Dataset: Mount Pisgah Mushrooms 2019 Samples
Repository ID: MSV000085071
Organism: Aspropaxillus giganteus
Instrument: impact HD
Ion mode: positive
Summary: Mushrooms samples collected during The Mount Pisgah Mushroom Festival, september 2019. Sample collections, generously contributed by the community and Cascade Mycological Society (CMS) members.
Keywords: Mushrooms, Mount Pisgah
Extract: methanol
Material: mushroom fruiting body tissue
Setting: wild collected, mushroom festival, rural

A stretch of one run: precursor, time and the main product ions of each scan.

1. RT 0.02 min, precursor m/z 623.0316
289.9297 6
331.9438 8
351.9494 7
353.9462 5
373.9555 5
393.9621 21
413.9706 14
415.9639 8
455.9808 16
457.9799 4
475.9882 18
477.9842 34
540.0035 92
541.0037 9
558.0141 27
623.0316 100

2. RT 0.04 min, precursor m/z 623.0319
289.9308 5
291.9263 4
331.9418 11
351.9510 5
373.9550 4
393.9633 15
413.9704 12
415.9648 11
455.9820 16
457.9794 5
475.9883 17
477.9847 28
478.9871 4
540.0048 81
541.0058 11
558.0137 31
623.0318 100

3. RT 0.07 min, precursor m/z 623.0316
331.9426 8
333.9365 5
351.9510 5
353.9441 5
393.9626 19
413.9717 11
415.9671 9
455.9802 16
457.9771 4
475.9886 20
477.9850 31
540.0032 82
541.0081 9
558.0156 23
623.0325 100

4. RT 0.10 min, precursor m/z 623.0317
289.9288 6
290.9132 5
331.9430 11
351.9494 8
393.9626 19
413.9702 12
415.9630 12
455.9814 15
457.9772 8
475.9895 17
477.9850 28
540.0038 90
541.0062 9
558.0148 24
623.0327 100

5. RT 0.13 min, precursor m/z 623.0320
269.9240 4
331.9432 10
351.9512 5
393.9640 17
413.9702 11
415.9656 9
455.9830 14
457.9796 4
475.9911 18
477.9856 29
478.9871 5
540.0038 82
541.0060 7
558.0156 27
623.0307 100

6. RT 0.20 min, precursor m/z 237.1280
81.0013 7
86.0297 4
98.0285 5
98.0545 6
99.0624 29
110.0320 7
111.0168 4
116.0420 9
128.0456 5
140.0455 16
158.0582 56
172.0738 4
176.0699 100
177.0739 5
201.1041 10
202.0877 7
219.1152 5

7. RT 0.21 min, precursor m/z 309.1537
84.0491 82
116.0427 22
128.0442 67
130.0599 85
147.0880 13
158.0582 27
168.0790 14
175.0984 15
176.0699 100
194.0967 13
202.0888 12
212.1095 29
225.1057 56
228.1058 17
230.1205 33
256.1039 15
273.1306 37
274.1143 20

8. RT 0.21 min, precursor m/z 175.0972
70.0311 100
116.0423 11
130.0711 23
158.0690 5
175.0969 5

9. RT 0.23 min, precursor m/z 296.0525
86.0651 29
104.0777 100
105.0813 4
118.0584 4
161.9724 10
236.9753 17
296.0527 7

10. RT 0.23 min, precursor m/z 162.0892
84.9965 51
102.0617 100
103.0096 66
162.0892 98

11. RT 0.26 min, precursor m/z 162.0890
60.0444 3
84.9965 44
102.0613 75
103.0097 57
160.1093 4
162.0892 100

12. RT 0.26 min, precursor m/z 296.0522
86.0645 32
104.0773 100
105.0808 6
112.0584 6
117.9783 6
118.0586 12
161.9717 21
230.1216 18
236.9743 26
258.1165 6
296.0526 10

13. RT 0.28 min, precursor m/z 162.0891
84.9964 51
102.0620 83
103.0093 73
103.0632 4
162.0894 100

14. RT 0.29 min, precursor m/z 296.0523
70.0309 4
86.0645 29
104.0775 100
105.0814 5
112.0580 5
117.9781 8
118.0582 9
128.0809 4
161.0450 7
161.9722 26
181.1222 4
212.1093 11
230.1208 33
236.9756 23
258.1180 12
276.1283 5
296.0517 10

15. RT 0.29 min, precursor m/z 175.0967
70.0310 100
98.0296 15
116.0426 16
118.0587 13
130.0712 30
158.0670 5
175.0975 9

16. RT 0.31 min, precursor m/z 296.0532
86.0648 20
88.0084 8
104.0777 42
118.0591 11
120.0534 17
127.0119 8
128.0811 12
132.0755 8
143.0330 8
144.0777 7
161.0462 20
161.9725 7
212.1096 32
230.1218 100
231.1249 11
236.9759 8
258.1187 36
276.1299 18

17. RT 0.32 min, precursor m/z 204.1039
84.0486 4
84.9968 100
98.0664 21
142.0620 9
144.0773 12
158.0945 49
204.1031 6

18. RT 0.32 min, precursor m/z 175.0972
68.0153 6
70.0310 100
71.0352 5
72.0469 7
84.0490 5
86.0277 4
87.0121 8
98.0299 43
112.0576 5
114.0262 4
116.0441 20
118.0585 22
130.0713 24
158.0677 4
175.0970 5

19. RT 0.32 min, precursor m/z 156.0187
70.0319 21
81.0131 16
81.0371 7
82.0192 13
83.0276 38
84.0486 8
93.0139 21
95.0292 100
96.0312 15
97.0461 7
98.0305 15
98.0546 29
102.0288 12
110.0420 85
112.0111 40
112.0621 8
123.0643 8
154.1127 7

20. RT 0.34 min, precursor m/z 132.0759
69.0363 10
70.0311 16
84.0111 5
84.0491 27
86.0648 100
87.0676 11
103.0255 9
132.0748 5

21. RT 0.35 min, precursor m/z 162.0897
60.0469 4
70.0321 4
83.0178 4
84.0137 8
84.0490 4
84.9964 54
98.0300 10
101.0308 5
102.0257 4
102.0619 83
103.0094 76
103.0651 7
116.0429 23
120.0542 16
160.1089 5
162.0897 100

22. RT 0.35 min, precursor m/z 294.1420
86.0650 12
88.0080 7
98.0666 6
112.0113 6
120.0536 10
127.0125 7
128.0806 10
132.0762 10
143.0332 9
144.0773 7
161.0455 19
168.0801 6
210.0939 6
212.1099 29
230.1218 100
231.1252 10
258.1188 40
276.1305 24

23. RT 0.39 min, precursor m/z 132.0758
69.0346 11
80.0170 8
86.0649 100

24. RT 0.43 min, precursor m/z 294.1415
86.0646 12
86.9999 8
88.0078 9
96.9983 7
112.0113 10
120.0536 14
127.0123 8
128.0804 11
132.0761 10
143.0329 11
144.0771 6
161.0454 23
210.0942 8
212.1095 37
230.1215 100
231.1247 11
258.1184 49
276.1299 24

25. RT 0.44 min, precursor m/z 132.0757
69.0352 10
70.0319 6
72.0476 6
77.0054 23
80.0163 7
86.0648 100
95.0185 8
103.0243 36
105.0150 13
105.0397 5
130.0365 5

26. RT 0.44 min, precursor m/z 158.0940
68.0154 5
69.0354 27
70.0314 37
74.0267 5
79.0218 9
81.0343 7
83.0381 11
93.0134 7
95.0553 14
98.0670 100
99.0678 6
102.0241 8
110.0433 9
112.0100 7
112.0830 39
130.0382 14
142.0416 8
158.0956 30

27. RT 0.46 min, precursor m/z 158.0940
68.0143 17
68.9985 5
69.0357 28
70.0316 47
81.0390 8
82.0332 5
83.0364 7
84.0496 6
93.0391 5
95.0550 15
96.0500 5
98.0668 100
99.0716 9
102.0263 8
112.0838 33
116.0429 10
130.0386 8
158.0933 35

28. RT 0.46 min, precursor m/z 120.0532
77.0057 59
78.0096 7
91.0236 39
92.0264 6
95.0186 25
102.0164 9
103.0249 100
104.0279 13
105.0161 38
106.0198 4
118.0383 9
120.0531 17

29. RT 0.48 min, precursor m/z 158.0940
69.0358 12
70.0312 37
79.0235 6
81.0366 9
82.0340 9
83.0401 5
84.0490 10
95.0541 20
98.0298 6
98.0668 100
112.0825 22
115.0283 15
117.0285 15
127.0067 12
130.0383 16
132.0542 11
142.0446 10
158.0919 24

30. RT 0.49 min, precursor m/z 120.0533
77.0057 47
78.0088 4
91.0235 51
92.0275 5
95.0190 22
102.0165 9
103.0247 100
104.0280 16
105.0156 34
118.0381 11
120.0529 15

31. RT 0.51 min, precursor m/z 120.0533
77.0058 55
78.0099 4
91.0234 42
92.0267 8
95.0187 26
102.0167 10
103.0247 100
104.0280 13
105.0160 36
118.0381 10
120.0534 19

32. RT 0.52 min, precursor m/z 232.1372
84.9966 100
99.0381 14
144.0776 9
168.1159 16
173.0588 6
232.1368 6

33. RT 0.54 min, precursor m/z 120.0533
77.0058 52
78.0101 6
91.0233 47
92.0271 6
95.0188 26
102.0172 10
103.0248 100
104.0272 15
105.0156 35
118.0374 8
120.0533 12

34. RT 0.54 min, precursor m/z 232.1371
84.9967 100
99.0380 11
144.0775 9
168.1158 14
173.0587 7
232.1370 7

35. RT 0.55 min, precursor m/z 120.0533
77.0056 49
91.0234 40
95.0183 18
102.0171 8
103.0248 100
104.0283 11
105.0154 28
118.0380 10
120.0531 10

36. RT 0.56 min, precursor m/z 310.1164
91.0231 12
103.0248 10
105.0406 10
112.0111 12
120.0533 100
127.0088 10
130.0387 12
131.0233 11
132.0545 63
143.0321 12
144.0558 13
156.0567 8
161.0451 13
162.0678 14
166.0636 26
246.0961 21
264.1078 53
292.1045 21

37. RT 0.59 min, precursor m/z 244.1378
83.0171 13
84.0494 5
84.9966 100
86.0649 6
101.0303 6
109.9951 9
113.0782 7
141.0772 11
142.0610 4
144.0774 10
166.0629 6
185.0592 15
199.0675 10
244.1372 7

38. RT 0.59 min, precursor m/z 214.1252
70.0310 12
72.0465 6
84.0114 6
84.0494 12
99.0379 100
100.0418 6
110.0426 18
112.0105 7
112.0476 6
116.0425 22
125.0548 12
135.0659 7
156.0450 6
166.0621 7
168.1164 56
177.0817 6
182.0706 6
195.0925 6

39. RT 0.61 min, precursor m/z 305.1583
98.0664 15
102.0253 5
158.0943 100
159.0975 7
168.1162 12

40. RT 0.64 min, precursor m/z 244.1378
83.0171 17
84.9967 100
86.0001 4
86.0649 4
101.0295 6
129.0513 4
141.0780 6
142.0619 6
144.0771 8
185.0601 14
199.0674 8
200.1082 4
244.1361 5

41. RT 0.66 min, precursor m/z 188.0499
91.0231 21
115.0264 35
116.0305 8
117.0301 19
118.0376 100
119.0410 6
142.0400 23
143.0481 67
144.0551 24
145.0518 4
146.0356 34
155.0369 4
170.0380 10
173.0863 6

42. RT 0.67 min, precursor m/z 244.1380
83.0175 13
84.9966 100
86.0004 5
86.0640 5
101.0301 5
141.0777 4
142.0612 5
144.0777 8
178.0652 4
185.0601 13
199.0679 10
244.1371 7

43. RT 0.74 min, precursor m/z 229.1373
70.0312 15
72.0469 7
84.9967 100
86.0650 19
116.0428 28
144.0771 9
173.0587 6
212.0997 6

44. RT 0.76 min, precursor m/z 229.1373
70.0312 27
72.0471 8
84.0491 5
84.9966 100
86.0648 35
116.0429 52
127.0055 6
144.0773 10
173.0592 6
212.0989 11

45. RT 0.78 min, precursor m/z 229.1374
70.0315 53
72.0470 21
84.9966 69
86.0645 56
99.0376 4
116.0428 100
117.0461 4
127.0064 11
142.0614 7
144.0773 6
154.0984 5
183.0714 5
212.1006 18
227.1575 9

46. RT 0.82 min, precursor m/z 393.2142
86.0650 7
117.0269 13
150.0672 8
164.0842 25
185.0773 20
188.0500 11
192.0820 17
194.0976 8
196.1132 9
212.1093 23
216.1045 11
230.1215 100
231.1248 12
307.1529 25
309.1686 37
339.1811 8
355.1766 21
357.1918 13

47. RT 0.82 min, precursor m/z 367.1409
110.0427 28
118.0373 11
130.0390 26
132.0546 27
144.0559 33
146.0356 70
156.0570 32
164.0942 13
168.0585 14
183.0713 13
188.0501 100
192.0819 20
209.1204 16
218.0481 12
229.0802 38
258.0974 16
276.1096 13
332.1020 27

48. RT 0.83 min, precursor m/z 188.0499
91.0234 22
115.0262 34
116.0313 7
117.0306 17
118.0375 100
119.0408 7
142.0402 24
143.0481 71
144.0551 25
146.0355 28
155.0361 5
170.0381 10

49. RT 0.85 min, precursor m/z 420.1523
117.0273 18
125.9983 5
127.0059 100
128.0085 7
144.0772 10
145.0398 5
146.0364 6
161.0369 7
173.0377 5
185.0773 6
188.0504 18
260.1341 7
284.1026 6
317.0838 68
318.0870 13
376.1600 54
377.1632 13
378.1682 5

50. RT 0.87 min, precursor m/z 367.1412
118.0379 11
130.0387 29
132.0544 23
144.0561 34
146.0357 73
156.0575 32
168.0587 16
172.0384 11
183.0706 14
188.0503 100
189.0536 12
192.0822 15
218.0478 16
229.0798 37
258.0969 15
276.1091 12
303.1216 10
332.1018 28

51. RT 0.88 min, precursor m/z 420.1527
117.0275 14
127.0060 100
128.0088 7
144.0770 11
145.0398 6
146.0364 6
158.0956 5
161.0373 7
185.0759 5
188.0506 21
246.1176 5
260.1342 9
284.1028 5
290.0721 5
317.0839 73
318.0877 13
376.1602 60
377.1633 13

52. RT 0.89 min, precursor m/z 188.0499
91.0234 22
115.0262 37
116.0325 7
117.0305 20
118.0374 100
119.0410 7
142.0402 23
143.0481 68
144.0550 24
146.0354 31
155.0367 6
170.0376 9

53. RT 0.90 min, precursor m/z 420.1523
117.0271 17
127.0060 100
128.0084 7
144.0771 11
145.0391 6
146.0361 6
158.0943 5
161.0373 6
188.0501 22
260.1332 8
284.1020 6
290.0718 5
317.0835 67
318.0866 14
319.0849 4
376.1604 55
377.1633 13
378.1641 4

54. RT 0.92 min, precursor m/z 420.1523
117.0274 12
127.0059 100
128.0088 6
129.0022 5
144.0771 10
145.0403 5
146.0356 7
161.0368 5
188.0504 20
205.0785 5
260.1343 7
284.1025 5
317.0840 66
318.0880 14
376.1604 57
377.1632 13

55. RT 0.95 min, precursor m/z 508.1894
146.0354 17
188.0501 100
189.0532 13
205.0782 15

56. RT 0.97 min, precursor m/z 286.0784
70.0314 4
71.0154 5
84.0484 5
99.0142 100
100.0169 4
114.0272 11
142.0260 5
144.0775 17
224.0913 4

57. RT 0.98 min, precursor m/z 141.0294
70.9789 9
96.9983 10
115.0256 4
126.0044 100
127.0074 8
141.0298 24

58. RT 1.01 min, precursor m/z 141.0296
70.9787 10
96.9984 9
98.0059 5
126.0044 100
127.0084 7
141.0293 22

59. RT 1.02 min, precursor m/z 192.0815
79.0215 5
91.0233 40
103.0251 24
104.0321 8
105.0408 100
106.0445 5
115.0261 26
117.0296 91
118.0367 18
119.0458 21
130.0389 72
131.0449 12
132.0546 97
133.0581 8
162.0318 6

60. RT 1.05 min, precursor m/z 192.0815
79.0209 8
91.0235 38
103.0245 26
104.0308 6
105.0408 100
106.0443 6
115.0267 22
117.0294 89
118.0355 18
119.0449 19
130.0389 78
131.0454 14
132.0547 90
133.0582 8
135.0540 7
144.0199 6
162.0313 9

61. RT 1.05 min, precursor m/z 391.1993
116.0426 10
150.0672 20
164.0843 17
182.0968 7
194.0971 6
198.0925 10
210.0940 7
212.1097 19
216.1047 26
229.1369 6
230.1214 100
231.1246 12
307.1525 35
309.1680 41
339.1802 9
355.1759 28
357.1911 10
373.1871 7

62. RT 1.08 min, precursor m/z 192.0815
91.0238 31
103.0240 21
104.0316 8
105.0407 99
107.0195 9
108.9995 7
115.0260 28
116.0262 9
117.0296 85
118.0364 19
119.0453 18
130.0388 74
131.0454 11
132.0546 100
134.0099 7
136.9991 12
144.0206 13
162.0328 23

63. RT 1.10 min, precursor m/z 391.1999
116.0428 10
150.0675 20
164.0846 20
182.0964 7
194.0978 7
198.0931 11
210.0939 8
212.1100 20
216.1049 29
230.1216 100
231.1250 12
307.1530 38
308.1566 7
309.1687 42
339.1801 9
355.1768 32
357.1923 10
373.1881 6

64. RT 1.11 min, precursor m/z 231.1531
70.0313 34
72.0472 82
84.9980 4
86.0650 42
116.0430 100
117.0460 7
127.0067 7
132.0758 9
148.0526 4
212.0977 5

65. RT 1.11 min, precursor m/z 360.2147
84.0483 4
86.0646 6
117.0265 6
130.0611 4
136.0370 4
142.0613 100
143.0644 8
144.0779 5
158.0941 7
184.0881 5
188.0712 4
241.1369 4
247.1243 32
301.1618 5
343.1870 11
360.2152 20

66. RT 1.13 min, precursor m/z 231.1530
70.0315 33
72.0470 100
73.0500 5
84.9968 8
86.0648 59
116.0426 90
127.0061 13
130.0395 6
132.0757 6

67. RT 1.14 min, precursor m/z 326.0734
70.0309 7
113.0783 7
117.0276 11
120.0529 18
125.9981 18
127.0063 28
132.0547 23
166.0644 7
178.0638 11
184.0698 30
185.0771 27
186.0822 8
202.1044 9
210.0184 66
213.1059 8
277.1076 10
317.0850 13
326.0733 100

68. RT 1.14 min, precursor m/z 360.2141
70.0306 5
86.0646 9
116.0434 4
117.0271 13
130.0604 5
136.0369 11
142.0615 100
143.0647 8
144.0765 8
158.0947 12
184.0867 9
200.1088 5
230.0966 4
241.1401 5
247.1238 31
301.1638 6
343.1874 9
360.2142 20

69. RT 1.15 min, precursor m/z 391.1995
116.0427 10
150.0673 22
164.0843 18
182.0964 8
194.0973 7
198.0925 12
210.0937 7
212.1099 20
216.1048 33
230.1214 100
231.1248 12
307.1531 40
308.1561 7
309.1684 39
339.1806 10
355.1760 30
357.1915 9
373.1878 7

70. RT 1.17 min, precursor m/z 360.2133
70.0304 11
84.0486 9
84.9966 12
86.0644 24
98.0658 9
116.0420 10
117.0270 43
130.0612 9
136.0371 12
142.0612 100
144.0775 19
158.0953 23
166.0636 11
200.1088 12
247.1241 37
260.1344 10
343.1882 12
360.2149 17

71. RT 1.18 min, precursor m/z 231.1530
70.0309 32
72.0470 100
73.0510 4
84.9967 5
86.0650 50
116.0429 76
117.0456 5
124.0492 5
127.0063 17
130.0395 6
132.0768 7
170.0601 5

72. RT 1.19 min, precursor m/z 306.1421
84.9968 38
88.0080 24
99.0145 67
110.0429 13
114.0274 16
116.0788 12
117.0268 100
118.0334 12
120.0531 28
130.0593 11
136.0487 14
142.0257 19
144.0561 18
144.0775 59
146.0359 19
185.0764 22
188.0490 18
240.0673 14

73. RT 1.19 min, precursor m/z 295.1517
91.0232 4
119.0211 8
120.0537 5
132.0547 26
136.0369 100
192.0816 21

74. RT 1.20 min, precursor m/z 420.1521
117.0272 8
127.0058 100
128.0087 7
129.0026 4
144.0773 5
145.0397 7
161.0368 6
177.0318 4
274.0387 4
284.1025 5
317.0837 67
318.0866 14
376.1603 50
377.1635 11
